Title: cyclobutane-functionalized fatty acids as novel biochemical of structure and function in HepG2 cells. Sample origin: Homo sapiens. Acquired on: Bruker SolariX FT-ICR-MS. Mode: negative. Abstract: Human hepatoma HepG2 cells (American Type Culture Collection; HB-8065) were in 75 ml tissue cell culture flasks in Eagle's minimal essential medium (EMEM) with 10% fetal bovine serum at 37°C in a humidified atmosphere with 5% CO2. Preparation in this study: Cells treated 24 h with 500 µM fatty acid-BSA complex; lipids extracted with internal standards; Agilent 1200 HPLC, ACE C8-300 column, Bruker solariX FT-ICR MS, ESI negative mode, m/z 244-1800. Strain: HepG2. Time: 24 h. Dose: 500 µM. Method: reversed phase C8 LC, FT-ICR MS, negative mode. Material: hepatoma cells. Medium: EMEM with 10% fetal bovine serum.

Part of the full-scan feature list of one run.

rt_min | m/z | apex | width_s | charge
39.96 | 804.543 | 1.1e5 | 10 | -
39.96 | 258.858 | 7.9e4 | 13 | -
39.99 | 749.563 | 1.3e5 | 43 | -
40.02 | 459.196 | 8.5e4 | 17 | -
40.07 | 747.548 | 1.1e5 | 8 | -
40.08 | 981.098 | 9.8e4 | 4 | -
40.08 | 223.036 | 5.6e4 | 11 | -
40.10 | 766.520 | 1.0e5 | 8 | -
40.11 | 649.583 | 6.3e4 | 10 | -
40.14 | 845.543 | 8.9e4 | 18 | -
40.17 | 1451.915 | 1.4e5 | 10 | -
40.17 | 896.537 | 8.5e4 | 9 | -
40.25 | 804.542 | 1.1e5 | 13 | -
40.28 | 804.558 | 1.2e5 | 25 | -
40.31 | 1399.890 | 1.7e5 | 30 | -
40.37 | 459.196 | 1.1e5 | 53 | -
40.40 | 766.522 | 8.5e4 | 11 | -
40.41 | 844.509 | 1.5e5 | 104 | -
40.46 | 751.514 | 1.5e5 | 48 | -
40.47 | 742.521 | 1.2e5 | 5 | -
40.47 | 804.542 | 1.0e5 | 13 | -
40.53 | 870.522 | 1.0e5 | 15 | -
40.58 | 1451.917 | 1.5e5 | 10 | -
40.59 | 981.098 | 1.3e5 | 35 | -
40.62 | 747.547 | 9.9e4 | 13 | -
40.65 | 1024.760 | 1.0e5 | 9 | -
40.70 | 766.520 | 1.2e5 | 15 | -
40.86 | 832.585 | 1.4e5 | 49 | -
40.91 | 747.548 | 9.8e4 | 10 | -
40.95 | 844.509 | 1.5e5 | 73 | -
40.97 | 804.542 | 1.0e5 | 14 | -
40.97 | 1025.762 | 9.7e4 | 6 | -
40.97 | 669.058 | 8.4e4 | 12 | -
40.98 | 807.574 | 1.3e5 | 83 | -
41.00 | 858.654 | 9.9e4 | 14 | -
41.03 | 870.523 | 1.2e5 | 24 | -
41.10 | 1024.760 | 1.3e5 | 31 | -
41.13 | 1400.898 | 8.0e4 | 7 | -
41.19 | 749.563 | 1.1e5 | 35 | -
41.22 | 793.524 | 1.2e5 | 13 | -
